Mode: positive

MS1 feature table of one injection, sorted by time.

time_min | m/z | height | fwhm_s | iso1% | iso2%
6.18 | 169.985 | 1.3e1 | 6 | - | -
6.20 | 110.021 | 1.8e1 | 13 | - | -
6.20 | 111.990 | 1.3e1 | 4 | - | -
6.21 | 796.264 | 1.6e1 | 4 | - | -
6.22 | 112.018 | 2.3e1 | 5 | - | -
6.22 | 824.337 | 2.1e1 | 2 | - | -
6.22 | 801.228 | 1.8e1 | 4 | 53 | -
6.23 | 659.216 | 3.0e1 | 4 | - | -
6.24 | 115.080 | 1.8e1 | 4 | - | -
6.26 | 100.510 | 1.5e1 | 4 | - | -
6.26 | 111.985 | 1.5e1 | 8 | - | -
6.26 | 143.968 | 1.0e1 | 4 | - | -
6.26 | 137.992 | 9.8e0 | 6 | - | -
6.27 | 112.024 | 2.1e1 | 5 | - | -
6.28 | 331.091 | 4.4e1 | 5 | - | -
6.31 | 161.139 | 3.4e1 | 3 | - | -
6.32 | 643.377 | 2.2e1 | 4 | - | -
6.32 | 807.325 | 1.6e1 | 3 | - | -
6.33 | 847.239 | 2.6e1 | 4 | - | -
6.33 | 302.256 | 1.1e1 | 4 | - | -
6.33 | 731.221 | 1.9e1 | 5 | - | -
6.33 | 114.973 | 9.1e0 | 5 | - | -
6.34 | 128.958 | 4.1e1 | 16 | - | -
6.34 | 457.127 | 3.9e1 | 3 | - | -
6.34 | 493.158 | 1.1e1 | 5 | - | -
6.35 | 112.022 | 2.9e1 | 4 | - | -
6.35 | 848.234 | 8.1e0 | 5 | - | -
6.36 | 475.143 | 1.7e1 | 5 | - | -
6.37 | 478.161 | 4.5e1 | 4 | - | -
6.37 | 155.003 | 3.4e1 | 8 | - | -
6.37 | 100.511 | 9.1e0 | 3 | - | -
6.38 | 824.307 | 5.5e1 | 5 | - | -
6.39 | 858.293 | 4.1e1 | 4 | - | -
6.39 | 177.062 | 4.1e1 | 4 | - | -
6.39 | 1580.503 | 3.9e1 | 3 | - | -
6.39 | 760.238 | 2.9e1 | 4 | - | -
6.39 | 875.169 | 2.6e1 | 4 | - | -
6.39 | 725.233 | 2.1e1 | 4 | - | -
6.39 | 575.197 | 1.6e1 | 4 | - | -
6.39 | 677.265 | 8.2e0 | 4 | - | -
6.40 | 806.206 | 5.4e1 | 3 | - | -
6.40 | 817.217 | 5.2e1 | 4 | - | -
6.40 | 1579.467 | 4.7e1 | 4 | - | -
6.40 | 832.166 | 4.3e1 | 5 | - | -
6.40 | 1574.502 | 3.7e1 | 3 | - | -
6.40 | 548.310 | 2.5e1 | 3 | - | -
6.40 | 657.121 | 1.0e1 | 4 | - | -
6.40 | 601.346 | 9.9e0 | 4 | - | -
6.41 | 547.298 | 5.7e1 | 4 | - | -
6.41 | 807.216 | 4.9e1 | 4 | 61 | -
6.41 | 879.184 | 2.5e1 | 4 | - | -
6.42 | 255.219 | 3.8e1 | 5 | - | -
6.42 | 573.180 | 1.2e1 | 3 | - | -
6.43 | 182.990 | 2.6e1 | 11 | - | -
6.43 | 417.592 | 1.3e1 | 4 | - | -
6.44 | 241.894 | 1.0e1 | 4 | - | -
6.45 | 493.159 | 1.1e1 | 5 | - | -
6.46 | 729.219 | 5.1e1 | 4 | - | -
6.46 | 669.190 | 1.7e1 | 5 | - | -
6.46 | 895.287 | 1.5e1 | 6 | 53 | -
6.46 | 269.146 | 1.4e1 | 5 | - | -
6.47 | 166.095 | 2.3e1 | 3 | - | -
6.48 | 1461.892 | 1.1e1 | 5 | - | -
6.49 | 112.019 | 3.1e1 | 13 | - | -
6.49 | 100.513 | 1.4e1 | 8 | - | -
6.53 | 128.959 | 4.5e1 | 12 | - | -
6.54 | 779.254 | 1.4e1 | 3 | - | -
6.54 | 169.985 | 1.2e1 | 6 | - | -
6.56 | 201.016 | 2.3e1 | 4 | - | -
6.57 | 139.971 | 1.4e1 | 3 | - | -
6.59 | 172.003 | 1.0e1 | 5 | - | -
6.61 | 761.253 | 1.3e1 | 5 | - | -
6.62 | 513.320 | 1.8e1 | 3 | - | -
6.62 | 100.514 | 1.7e1 | 2 | - | -
6.63 | 550.328 | 2.8e1 | 3 | - | -
6.63 | 531.299 | 1.8e1 | 4 | - | -
6.64 | 567.327 | 3.9e1 | 6 | - | -
6.64 | 301.262 | 2.0e1 | 5 | - | -
6.65 | 186.966 | 2.7e1 | 16 | - | -
6.67 | 100.512 | 1.0e1 | 3 | - | -
6.69 | 111.984 | 1.8e1 | 4 | - | -
6.69 | 185.989 | 1.4e1 | 3 | - | -
6.69 | 171.996 | 1.2e1 | 4 | - | -
6.71 | 158.011 | 1.6e1 | 12 | - | -
6.74 | 112.019 | 2.9e1 | 13 | - | -
6.74 | 838.280 | 2.2e1 | 3 | - | -
6.74 | 115.972 | 1.8e1 | 15 | - | -
6.74 | 114.976 | 9.6e0 | 10 | - | -
6.75 | 803.274 | 1.8e1 | 3 | - | -
6.77 | 155.006 | 3.5e1 | 14 | - | -
6.78 | 643.174 | 9.1e0 | 5 | - | -
6.80 | 201.016 | 3.3e1 | 7 | - | -
6.80 | 285.181 | 3.0e1 | 3 | - | -
6.80 | 182.988 | 2.3e1 | 5 | - | -
6.82 | 159.979 | 9.1e0 | 9 | - | -
6.82 | 112.966 | 1.4e1 | 5 | - | -
6.82 | 171.993 | 1.0e1 | 5 | - | -
6.83 | 159.971 | 1.2e1 | 4 | - | -
6.83 | 331.090 | 1.1e1 | 3 | - | -
6.85 | 112.022 | 2.6e1 | 5 | - | -
6.85 | 169.983 | 1.1e1 | 4 | - | -
6.86 | 141.000 | 1.1e1 | 4 | - | -
6.88 | 102.097 | 2.8e1 | 23 | - | -
6.91 | 112.961 | 1.1e1 | 6 | - | -
6.92 | 182.990 | 2.7e1 | 4 | - | -
6.92 | 100.511 | 1.7e1 | 8 | - | -
6.93 | 115.966 | 9.1e0 | 5 | - | -
6.94 | 201.018 | 2.7e1 | 4 | - | -
6.95 | 155.003 | 3.8e1 | 8 | - | -
6.95 | 102.094 | 2.2e1 | 6 | - | -
6.96 | 112.519 | 1.0e1 | 7 | - | -
6.96 | 111.524 | 9.1e0 | 7 | - | -
6.98 | 112.964 | 1.0e1 | 4 | - | -
6.98 | 128.957 | 4.5e1 | 31 | - | -
6.99 | 111.989 | 1.9e1 | 16 | - | -
7.00 | 652.230 | 1.8e1 | 4 | - | -
7.02 | 497.160 | 5.4e1 | 6 | - | -
7.03 | 112.020 | 3.0e1 | 16 | - | -
7.03 | 509.164 | 1.3e1 | 3 | - | -
7.04 | 100.512 | 1.3e1 | 10 | - | -
7.04 | 115.967 | 1.3e1 | 6 | - | -
7.05 | 111.988 | 1.0e1 | 6 | - | -
7.06 | 714.071 | 5.6e1 | 5 | - | -
7.06 | 601.334 | 2.1e1 | 4 | - | -
7.06 | 428.034 | 1.6e1 | 3 | - | -
7.07 | 169.984 | 1.5e1 | 2 | - | -
7.08 | 130.973 | 3.3e1 | 18 | - | -
7.09 | 201.015 | 3.3e1 | 6 | - | -
7.10 | 186.968 | 2.9e1 | 12 | - | -
7.10 | 182.987 | 2.1e1 | 4 | - | -
7.11 | 645.308 | 1.9e1 | 3 | - | -
7.11 | 185.991 | 1.0e1 | 2 | - | -
7.11 | 142.971 | 8.1e0 | 6 | - | -
7.12 | 908.303 | 1.2e1 | 3 | - | -
7.15 | 307.098 | 4.8e1 | 6 | - | -
7.15 | 603.444 | 4.2e1 | 6 | - | -
7.15 | 268.076 | 1.6e1 | 2 | - | -
7.15 | 159.125 | 4.5e1 | 5 | - | -
7.15 | 267.079 | 3.4e1 | 4 | - | -
7.15 | 135.125 | 3.1e1 | 3 | - | -
7.15 | 133.106 | 2.9e1 | 6 | - | -
7.15 | 353.243 | 1.8e1 | 4 | - | -
7.15 | 121.105 | 1.6e1 | 5 | - | -
7.16 | 311.231 | 5.2e1 | 5 | - | -
7.16 | 177.132 | 5.1e1 | 2 | - | -
7.16 | 621.449 | 5.0e1 | 4 | 35 | -
7.16 | 1091.526 | 3.5e1 | 4 | - | -
7.16 | 695.413 | 3.1e1 | 4 | 42 | -
7.16 | 594.303 | 3.0e1 | 5 | - | -
7.16 | 107.090 | 2.1e1 | 5 | - | -
7.16 | 723.374 | 1.6e1 | 3 | - | -
7.17 | 708.398 | 4.3e1 | 4 | - | -
7.17 | 387.159 | 3.5e1 | 4 | - | -
7.17 | 277.222 | 3.0e1 | 6 | - | -
7.18 | 374.303 | 5.1e1 | 4 | - | -
7.18 | 167.150 | 2.8e1 | 3 | - | -
7.18 | 558.193 | 1.9e1 | 4 | - | -
7.18 | 424.160 | 1.6e1 | 5 | - | -
7.18 | 160.128 | 1.1e1 | 3 | - | -
7.19 | 361.284 | 1.7e1 | 6 | - | -
7.20 | 557.177 | 4.3e1 | 6 | - | -
7.20 | 112.962 | 1.0e1 | 4 | - | -
7.21 | 111.991 | 1.9e1 | 2 | - | -
7.21 | 185.989 | 1.7e1 | 6 | - | -
7.22 | 498.164 | 1.7e1 | 4 | - | -
7.22 | 137.995 | 8.9e0 | 4 | - | -
7.24 | 111.985 | 1.6e1 | 4 | - | -
7.25 | 143.965 | 1.5e1 | 4 | - | -
7.27 | 159.970 | 1.5e1 | 4 | - | -
7.30 | 201.019 | 2.5e1 | 5 | - | -
7.30 | 111.524 | 9.1e0 | 5 | - | -
7.31 | 112.020 | 3.3e1 | 12 | - | -
7.31 | 201.014 | 3.0e1 | 5 | - | -
7.31 | 172.005 | 1.1e1 | 4 | - | -
7.31 | 158.009 | 1.3e1 | 10 | - | -
7.31 | 117.960 | 8.3e0 | 5 | - | -
7.34 | 142.961 | 1.4e1 | 3 | - | -
7.34 | 139.995 | 1.1e1 | 4 | - | -
7.35 | 102.096 | 2.6e1 | 21 | - | -
7.37 | 169.992 | 1.5e1 | 2 | - | -
7.37 | 171.994 | 9.1e0 | 5 | - | -
7.38 | 114.980 | 1.0e1 | 9 | - | -
7.38 | 111.525 | 9.1e0 | 3 | - | -
7.40 | 100.513 | 1.8e1 | 8 | - | -
7.41 | 185.989 | 1.8e1 | 4 | - | -
7.42 | 396.233 | 2.5e1 | 5 | - | -
7.42 | 130.972 | 4.6e1 | 19 | - | -
7.42 | 186.969 | 3.5e1 | 8 | - | -
7.43 | 110.022 | 2.6e1 | 17 | - | -
7.43 | 185.996 | 1.8e1 | 2 | - | -
7.43 | 231.055 | 1.2e1 | 6 | - | -
7.43 | 113.020 | 8.1e0 | 6 | - | -
7.45 | 143.966 | 1.8e1 | 7 | - | -
7.47 | 186.964 | 3.0e1 | 4 | - | -
7.47 | 599.186 | 2.3e1 | 4 | - | -
7.47 | 111.986 | 1.9e1 | 8 | - | -
7.47 | 139.997 | 1.7e1 | 6 | - | -
7.48 | 112.960 | 1.2e1 | 6 | - | -
7.48 | 169.985 | 1.5e1 | 5 | - | -
7.50 | 115.972 | 1.4e1 | 3 | - | -
